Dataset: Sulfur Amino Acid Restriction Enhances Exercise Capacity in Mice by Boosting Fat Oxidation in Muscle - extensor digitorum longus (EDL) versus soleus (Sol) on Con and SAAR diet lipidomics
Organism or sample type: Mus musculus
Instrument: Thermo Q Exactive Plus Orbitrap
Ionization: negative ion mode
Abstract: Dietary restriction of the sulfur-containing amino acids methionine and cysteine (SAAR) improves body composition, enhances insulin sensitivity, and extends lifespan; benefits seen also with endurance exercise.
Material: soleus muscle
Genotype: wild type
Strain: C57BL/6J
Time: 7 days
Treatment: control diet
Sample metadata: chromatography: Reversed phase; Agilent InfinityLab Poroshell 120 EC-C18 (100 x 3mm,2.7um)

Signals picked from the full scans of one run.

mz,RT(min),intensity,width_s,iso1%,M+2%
232.976,5.57,1.3e6,30,-,-
235.974,5.57,6.5e5,34,-,-
221.025,5.57,4.6e5,20,-,-
427.174,5.57,3.3e5,34,-,-
297.869,5.57,2.6e5,24,-,-
218.007,5.57,2.5e5,27,-,-
371.172,5.57,1.7e5,42,-,-
292.025,5.59,9.9e5,21,10,-
501.211,5.59,3.1e5,45,-,-
263.994,5.59,2.0e5,17,-,-
271.835,5.59,1.9e5,32,-,-
429.191,5.59,1.6e5,35,-,-
263.853,5.62,8.0e5,35,-,-
397.164,5.62,3.1e5,30,-,-
299.866,5.62,2.7e5,25,-,-
221.852,5.62,2.5e5,27,-,-
269.838,5.62,1.9e5,31,-,-
203.799,5.62,1.7e5,42,-,-
541.286,5.62,1.6e5,30,-,-
539.271,5.64,5.0e5,32,31,-
381.133,5.64,3.6e5,31,-,-
234.976,5.64,3.2e5,44,-,-
613.308,5.64,2.8e5,34,-,-
575.248,5.66,1.6e5,37,-,-
249.978,5.69,3.9e5,31,-,-
419.194,5.69,3.5e5,53,-,-
436.228,5.69,2.4e5,49,-,-
200.806,5.69,2.0e5,45,-,-
482.188,5.69,1.9e5,35,-,-
387.168,5.69,1.5e5,38,-,-
258.819,5.71,3.6e5,42,-,-
375.203,5.71,1.7e5,44,-,-
377.219,5.73,2.9e5,46,-,-
478.239,5.78,2.3e5,42,-,-
242.148,5.78,1.8e5,35,-,-
525.292,5.78,1.6e5,42,-,-
485.217,5.80,2.5e5,51,-,-
245.140,5.80,1.4e5,37,-,-
455.170,5.83,4.2e5,32,-,-
287.995,5.83,3.6e5,57,-,-
509.261,5.87,9.8e5,51,-,-
451.256,5.90,3.3e5,46,-,-
303.182,5.90,2.2e5,39,-,-
559.254,5.90,1.6e5,39,-,-
435.224,5.92,1.0e6,59,-,-
215.129,5.94,1.4e6,17,11,-
287.129,5.99,2.7e5,20,-,-
435.203,6.01,9.8e5,36,27,-
403.018,6.01,3.8e5,10,-,-
405.015,6.01,3.6e5,10,-,-
403.198,6.04,6.2e5,56,25,-
473.987,6.04,2.8e5,7,-,-
510.264,6.04,2.7e5,48,-,-
303.161,6.04,1.8e5,22,-,-
313.145,6.06,1.2e6,8,17,-
729.356,6.06,9.9e5,14,40,11
522.264,6.06,5.2e5,57,-,-
475.984,6.06,2.3e5,8,-,-
877.429,6.06,2.0e5,11,-,-
804.396,6.06,2.0e5,13,-,-
543.258,6.06,1.8e5,34,-,-
608.066,6.06,1.6e5,11,-,-
201.150,6.08,4.0e5,14,-,-
273.171,6.08,2.4e5,36,-,-
508.249,6.08,2.0e5,45,-,-
618.262,6.08,1.6e5,7,-,-
595.298,6.11,1.2e6,50,33,-
691.295,6.11,3.7e5,14,-,-
235.098,6.11,3.4e5,29,-,-
559.235,6.11,2.5e5,42,-,-
331.156,6.11,2.5e5,20,-,-
547.236,6.11,2.3e5,49,-,-
765.331,6.11,1.9e5,10,-,-
570.241,6.11,1.5e5,35,-,-
483.201,6.13,1.0e6,47,-,-
557.238,6.13,8.4e5,49,-,-
669.334,6.13,6.5e5,38,-,-
644.278,6.13,1.8e5,13,-,-
361.166,6.13,1.5e5,34,-,-
449.203,6.13,1.5e5,34,-,-
619.255,6.13,1.4e5,10,-,-
743.371,6.15,3.0e5,24,-,-
631.275,6.18,5.0e5,35,30,-
471.164,6.18,1.6e5,24,-,-
253.108,6.18,1.4e5,18,-,-
481.185,6.20,3.4e5,52,-,-
238.072,6.20,2.5e5,7,-,-
345.156,6.20,2.4e5,51,-,-
705.312,6.20,2.3e5,20,-,-
445.209,6.22,4.7e5,69,-,-
545.237,6.22,4.5e5,48,-,-
799.398,6.22,3.4e5,17,-,-
411.160,6.22,2.2e5,38,-,-
744.374,6.22,1.4e5,10,-,-
619.275,6.22,1.4e5,35,-,-
725.360,6.25,6.3e5,38,-,-
492.015,6.25,6.0e5,11,-,-
409.164,6.25,5.9e5,24,-,-
411.180,6.25,3.4e5,15,-,-
259.155,6.25,2.2e5,49,-,-
389.197,6.25,2.1e5,11,-,-
490.018,6.27,7.1e5,11,-,-
727.376,6.29,7.6e5,20,36,-
689.317,6.29,5.2e5,18,-,-
801.413,6.29,3.6e5,18,-,-
535.342,6.29,2.9e5,14,-,-
763.353,6.29,2.6e5,8,-,-
585.234,6.29,2.3e5,10,-,-
653.340,6.32,1.4e6,21,38,-
255.160,6.32,1.2e6,28,20,-
651.324,6.32,1.0e6,33,36,-
421.173,6.32,8.1e5,13,-,-
615.282,6.32,7.9e5,22,31,40
491.214,6.32,4.6e5,14,-,-
671.350,6.32,2.6e5,7,-,-
726.364,6.32,2.4e5,14,-,-
613.265,6.34,8.2e5,26,-,-
427.234,6.34,7.4e5,26,-,-
471.201,6.34,6.7e5,57,-,-
467.206,6.34,6.6e5,24,-,-
687.301,6.34,5.1e5,22,-,-
709.328,6.34,2.9e5,21,-,-
609.277,6.34,2.6e5,17,-,-
473.197,6.34,2.4e5,49,-,-
741.355,6.34,2.1e5,18,-,-
487.255,6.36,1.1e6,29,31,-
223.170,6.36,9.2e5,8,-,-
711.381,6.36,5.9e5,25,48,-
221.082,6.36,4.8e5,33,-,-
667.318,6.36,4.6e5,22,-,-
268.192,6.36,4.2e5,10,-,-
643.275,6.36,3.3e5,11,-,-
629.259,6.36,2.7e5,24,-,-
676.304,6.36,2.6e5,8,-,-
387.167,6.36,2.4e5,7,-,-
498.220,6.36,2.2e5,49,-,-
877.429,6.39,1.4e6,11,43,-
611.292,6.39,9.5e5,10,-,-
541.243,6.39,7.9e5,36,-,-
357.192,6.39,7.3e5,38,-,-
535.241,6.39,5.6e5,26,-,-
685.329,6.39,4.9e5,8,58,-
951.465,6.39,4.7e5,8,-,-
579.267,6.39,4.6e5,38,-,-
477.199,6.39,4.5e5,8,-,-
785.418,6.39,3.7e5,17,-,-
495.244,6.39,3.6e5,11,-,-
387.203,6.39,3.6e5,59,-,-
857.440,6.39,3.0e5,15,-,-
527.248,6.39,2.8e5,19,-,-
211.098,6.39,2.7e5,38,-,-
441.214,6.39,2.6e5,17,-,-
839.368,6.41,7.2e5,7,-,-
473.986,6.41,7.1e5,10,-,-
475.983,6.41,5.4e5,8,-,-
581.318,6.41,5.1e5,13,-,-
287.187,6.41,4.4e5,40,-,-
337.239,6.41,4.2e5,11,-,-
475.219,6.41,4.2e5,32,-,-
614.268,6.41,2.8e5,21,-,-
419.265,6.41,2.7e5,7,-,-
435.260,6.41,2.6e5,36,-,-
667.354,6.41,2.2e5,13,-,-
269.140,6.43,1.4e6,15,-,-
537.256,6.43,1.2e6,12,26,-
325.202,6.43,1.2e6,60,-,-
489.271,6.43,1.1e6,25,26,-
637.344,6.43,9.6e5,22,34,-
285.171,6.43,8.8e5,52,-,-
573.233,6.43,8.3e5,11,-,-
593.282,6.43,8.2e5,28,-,-
609.313,6.43,6.7e5,40,38,-
783.403,6.43,6.3e5,22,-,-
578.291,6.43,5.1e5,18,-,-
745.342,6.43,4.7e5,22,-,-
341.161,6.43,4.6e5,51,-,-
506.012,6.43,3.4e5,6,-,-
425.219,6.43,3.4e5,22,-,-
359.172,6.43,3.3e5,60,-,-
543.241,6.43,3.2e5,20,-,-
640.285,6.43,3.2e5,18,-,-
575.230,6.43,3.0e5,7,-,-
395.148,6.43,2.7e5,7,-,-
317.161,6.43,2.6e5,29,-,-
567.303,6.46,1.3e6,17,34,-
503.250,6.46,1.2e6,28,34,-
861.434,6.46,1.1e6,11,46,-
709.366,6.46,1.0e6,28,39,-
718.314,6.46,9.8e5,8,33,-
417.214,6.46,9.2e5,24,-,-
313.202,6.46,8.6e5,39,-,-
585.311,6.46,5.4e5,8,-,-
287.223,6.46,5.2e5,11,-,-
257.140,6.46,5.1e5,60,-,-
621.349,6.46,4.2e5,35,-,-
859.416,6.46,4.1e5,10,-,-
673.322,6.46,3.9e5,17,-,-
935.471,6.46,3.8e5,7,-,-
600.251,6.46,3.8e5,12,-,-
501.234,6.46,3.2e5,28,-,-
